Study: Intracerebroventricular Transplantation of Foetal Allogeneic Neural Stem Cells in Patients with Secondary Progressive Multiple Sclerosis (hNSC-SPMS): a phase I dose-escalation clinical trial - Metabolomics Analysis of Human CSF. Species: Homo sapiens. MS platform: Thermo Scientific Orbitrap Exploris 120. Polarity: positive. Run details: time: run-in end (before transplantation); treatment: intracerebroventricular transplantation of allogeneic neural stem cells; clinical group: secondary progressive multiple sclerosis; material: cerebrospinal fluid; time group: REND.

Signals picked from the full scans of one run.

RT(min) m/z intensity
2.80 766.5725 6.2e4
2.80 414.1071 6.1e4
2.80 449.0964 5.9e4
2.80 554.1012 5.6e4
2.80 132.9873 5.4e4
2.80 171.9430 2.6e5
2.80 173.9412 1.5e5
2.80 105.0425 6.6e4
2.80 80.9479 6.5e4
2.80 174.0292 5.7e4
2.80 136.0482 5.6e4
2.80 725.1436 5.1e4
2.81 575.4134 5.6e5
2.81 763.0838 1.6e5
2.81 711.1278 1.3e5
2.82 482.4053 4.3e5
2.82 526.4316 2.9e5
2.82 113.0711 6.8e5
2.82 124.0870 6.4e5
2.82 83.0605 5.5e5
2.82 87.0918 2.1e5
2.82 505.0869 1.8e5
2.82 716.2296 1.7e5
2.82 636.1305 1.2e5
2.82 818.6036 6.1e4
2.82 108.0684 5.7e4
2.82 840.1818 5.4e4
2.82 595.1558 5.0e4
2.83 781.1893 1.2e5
2.83 713.1074 8.6e4
2.83 451.3398 7.7e4
2.83 821.0843 6.4e4
2.83 918.1533 6.0e4
2.83 498.9014 5.1e5
2.83 795.5750 2.0e5
2.83 239.2370 1.9e5
2.83 634.8763 1.7e5
2.83 234.1319 1.4e5
2.83 353.2663 1.2e5
2.83 809.0849 1.1e5
2.83 770.8513 8.9e4
2.83 352.8975 8.1e4
2.83 808.0769 6.9e4
2.83 268.2635 5.0e4
2.84 425.2874 5.3e5
2.84 785.1468 3.8e5
2.84 905.0805 2.2e5
2.84 727.1228 1.1e5
2.84 420.8849 9.2e4
2.84 437.1937 6.8e4
2.84 917.1526 5.9e4
2.84 756.5516 5.1e4
2.84 785.0869 5.0e4
2.84 702.2142 2.2e5
2.84 768.1182 1.3e5
2.84 637.1277 8.4e4
2.84 420.3322 6.4e4
2.84 598.1480 5.5e4
2.84 103.9555 5.7e5
2.84 635.1299 2.6e5
2.84 350.3265 1.6e5
2.84 311.2558 1.5e5
2.84 878.2842 1.0e5
2.84 769.1184 1.0e5
2.84 782.1891 9.9e4
2.84 709.1486 8.7e4
2.84 147.9774 7.9e4
2.84 223.9884 5.1e4
2.85 438.3790 4.8e5
2.85 394.3528 4.7e5
2.85 167.0550 5.5e5
2.85 377.3265 1.5e5
2.86 299.0793 2.4e5
2.86 608.8765 2.3e5
2.86 301.0585 2.1e5
2.86 225.0428 2.1e5
2.87 73.0464 5.4e5
2.87 315.0929 5.3e5
2.87 794.6059 2.2e5
2.87 790.5730 2.2e5
2.87 147.0643 1.9e5
2.87 147.0662 1.7e5
2.87 832.5827 5.3e5
2.87 389.1120 3.3e5
2.87 298.0818 3.2e5
2.87 834.5986 2.5e5
2.87 529.0851 2.4e5
2.87 816.5883 2.1e5
2.87 169.0521 2.0e5
2.87 429.0885 2.0e5
2.87 241.0742 1.6e5
2.87 266.9995 1.4e5
2.88 375.0948 8.7e5
2.88 177.0397 7.5e5
2.88 322.0778 5.4e5
2.88 308.0257 4.7e5
2.88 568.1915 3.9e5
2.88 168.0549 3.7e5
2.88 249.0585 3.6e5
2.88 617.0909 3.4e5
2.88 506.1066 3.1e5
2.88 300.0612 2.5e5
2.88 543.1024 4.2e5
2.88 264.0900 2.7e5
2.88 283.0486 2.0e5
2.88 465.1271 2.1e5
2.89 709.1484 5.2e5
2.89 540.1249 4.5e5
2.89 859.2062 2.2e5
2.89 809.0845 1.8e5
2.89 811.6051 1.6e5
2.89 102.1279 1.4e5
2.89 451.3398 4.1e5
2.89 917.1528 2.7e5
2.89 852.2505 2.3e5
2.89 352.3213 1.9e5
2.89 728.1233 1.7e5
2.89 628.1958 1.5e5
2.89 79.0291 1.4e5
2.89 781.1882 1.0e5
2.89 912.1977 9.9e4
2.89 145.9792 8.5e4
2.90 845.1135 5.5e5
2.90 140.0683 3.4e5
2.90 634.8763 1.7e5
2.90 488.1095 1.5e5
2.90 913.1984 1.1e5
2.90 811.6689 9.1e4
2.90 82.0526 7.0e4
2.90 597.2022 6.0e4
2.90 223.9884 5.4e4
2.90 815.2146 5.4e4
2.90 770.8513 7.7e4
2.90 835.6668 6.0e4
2.91 99.0555 6.3e5
2.91 124.0871 4.9e5
2.91 83.0605 3.5e5
2.91 140.0819 1.6e5
2.91 123.0793 1.5e5
2.91 122.0714 9.3e4
2.91 95.0605 5.9e4
2.91 254.6452 5.0e4
2.91 683.5436 2.9e5
2.91 421.2538 2.8e5
2.91 358.2439 1.5e5
2.91 378.7570 5.2e4
2.92 234.1319 1.6e5
2.92 239.2369 1.6e5
2.93 785.1468 4.4e5
2.93 727.1226 2.8e5
2.93 447.0997 1.3e5
2.93 437.1936 7.9e4
2.93 355.0699 4.8e5
2.93 669.1564 4.1e5
2.93 635.1300 3.0e5
2.93 731.1308 2.3e5
2.93 411.0939 2.0e5
2.93 299.0617 1.7e5
2.93 248.0589 1.1e5
2.93 733.2253 1.1e5
2.93 781.1889 1.1e5
2.93 782.1892 9.8e4
2.93 780.1913 8.9e4
2.93 630.1746 8.1e4
2.93 651.1253 7.2e4
2.93 322.0778 7.2e4
2.93 281.0518 7.0e4
2.93 813.6852 6.2e4
2.93 373.0813 5.9e4
2.93 228.9557 5.9e4
2.94 103.9555 4.8e5
2.94 480.1574 3.0e5
2.94 355.2820 2.6e5
2.94 558.1694 2.6e5
2.94 582.2077 2.4e5
2.94 732.2250 1.4e5
2.94 912.1978 1.2e5
2.94 913.1980 1.1e5
2.94 627.1195 8.9e4
2.94 853.2517 8.5e4
2.94 363.9299 6.9e4
2.94 776.2324 6.9e4
2.94 482.1538 6.9e4
2.94 150.1277 6.0e4
2.94 785.5892 6.0e4
2.94 858.1847 5.4e4
2.94 291.1931 5.0e4
2.94 85.0761 6.3e5
2.94 799.1625 3.1e5
2.94 105.9537 2.5e5
2.94 794.2069 1.7e5
2.94 135.0030 1.6e5
2.94 110.0715 9.6e4
2.94 105.0425 5.9e4
2.94 797.0831 5.6e4
2.95 111.0204 1.2e5
2.95 184.9855 6.4e4
2.95 472.9021 1.4e5
2.95 213.1418 7.8e4
2.96 103.9555 5.1e5
